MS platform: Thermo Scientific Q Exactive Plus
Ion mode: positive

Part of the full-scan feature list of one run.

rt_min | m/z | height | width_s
11.20 | 647.410 | 6.5e5 | 3
11.20 | 633.387 | 6.5e5 | 3
11.20 | 623.589 | 6.5e5 | 3
11.20 | 623.188 | 6.0e5 | 4
11.20 | 640.197 | 5.4e5 | 2
11.20 | 520.652 | 5.3e5 | 3
11.20 | 604.369 | 4.8e5 | 7
11.21 | 542.179 | 1.7e6 | 3
11.21 | 542.012 | 1.0e6 | 3
11.21 | 560.988 | 9.8e5 | 4
11.21 | 647.209 | 9.6e5 | 3
11.21 | 312.217 | 7.3e5 | 4
11.21 | 613.133 | 7.1e5 | 3
11.21 | 646.807 | 6.8e5 | 3
11.21 | 632.193 | 6.4e5 | 4
11.21 | 631.993 | 6.2e5 | 3
11.21 | 632.395 | 6.1e5 | 4
11.21 | 655.612 | 6.0e5 | 3
11.21 | 507.962 | 5.9e5 | 5
11.21 | 612.882 | 5.5e5 | 3
11.21 | 488.947 | 5.3e5 | 6
11.21 | 643.602 | 5.1e5 | 5
11.21 | 636.792 | 4.7e5 | 3
11.21 | 496.611 | 4.6e5 | 5
11.22 | 572.339 | 3.4e6 | 4
11.22 | 513.638 | 1.9e6 | 4
11.22 | 549.517 | 1.6e6 | 3
11.22 | 566.664 | 1.1e6 | 4
11.22 | 555.312 | 1.1e6 | 4
11.22 | 655.813 | 1.1e6 | 3
11.22 | 549.349 | 1.0e6 | 3
11.22 | 502.287 | 8.3e5 | 4
11.22 | 638.786 | 6.7e5 | 3
11.22 | 656.014 | 6.3e5 | 4
11.22 | 535.495 | 5.9e5 | 3
11.22 | 640.799 | 5.7e5 | 3
11.22 | 532.490 | 5.5e5 | 3
11.22 | 641.199 | 5.5e5 | 3
11.22 | 554.185 | 5.4e5 | 4
11.22 | 640.999 | 5.2e5 | 4
11.22 | 218.154 | 4.6e5 | 4
11.22 | 538.333 | 4.5e5 | 2
11.22 | 849.492 | 4.5e5 | 3
11.24 | 469.352 | 3.2e6 | 3
11.24 | 442.337 | 2.1e6 | 10
11.24 | 358.259 | 2.0e6 | 3
11.24 | 556.855 | 1.4e6 | 3
11.24 | 556.688 | 9.7e5 | 3
11.24 | 468.213 | 9.1e5 | 3
11.24 | 539.995 | 7.2e5 | 3
11.24 | 664.618 | 6.9e5 | 3
11.24 | 664.819 | 6.6e5 | 5
11.24 | 542.832 | 5.7e5 | 3
11.24 | 539.827 | 4.9e5 | 3
11.24 | 548.341 | 4.5e5 | 3
11.25 | 587.015 | 3.0e6 | 4
11.25 | 528.313 | 1.8e6 | 4
11.25 | 564.192 | 1.5e6 | 3
11.25 | 581.339 | 1.1e6 | 4
11.25 | 575.664 | 1.0e6 | 4
11.25 | 564.025 | 9.4e5 | 3
11.25 | 522.638 | 8.0e5 | 4
11.25 | 569.988 | 7.9e5 | 5
11.25 | 547.165 | 7.5e5 | 3
11.25 | 516.962 | 7.4e5 | 4
11.25 | 564.528 | 7.1e5 | 3
11.25 | 401.231 | 6.6e5 | 6
11.25 | 547.333 | 5.9e5 | 3
11.25 | 503.622 | 5.6e5 | 6
11.25 | 551.847 | 5.0e5 | 3
11.25 | 673.624 | 4.9e5 | 3
11.25 | 550.170 | 4.8e5 | 3
11.26 | 578.868 | 1.7e6 | 3
11.26 | 571.697 | 1.7e6 | 3
11.26 | 571.530 | 1.4e6 | 3
11.26 | 399.326 | 1.2e6 | 3
11.26 | 417.336 | 1.1e6 | 3
11.26 | 571.363 | 8.0e5 | 3
11.26 | 578.700 | 6.5e5 | 3
11.26 | 561.840 | 6.2e5 | 3
11.26 | 576.197 | 5.9e5 | 4
11.26 | 691.034 | 5.5e5 | 3
11.26 | 682.229 | 5.1e5 | 3
11.26 | 568.860 | 5.0e5 | 3
11.28 | 601.690 | 2.9e6 | 4
11.28 | 542.988 | 1.7e6 | 4
11.28 | 586.205 | 1.7e6 | 3
11.28 | 579.035 | 1.4e6 | 4
11.28 | 590.339 | 1.0e6 | 3
11.28 | 596.014 | 9.7e5 | 3
11.28 | 537.313 | 9.0e5 | 3
11.28 | 584.664 | 8.8e5 | 4
11.28 | 586.038 | 8.3e5 | 3
11.28 | 572.015 | 8.1e5 | 2
11.28 | 531.638 | 7.5e5 | 4
11.28 | 583.535 | 7.4e5 | 2
11.28 | 518.298 | 6.4e5 | 5
11.28 | 576.030 | 5.5e5 | 4
11.28 | 564.845 | 5.4e5 | 3
11.28 | 567.517 | 5.1e5 | 3
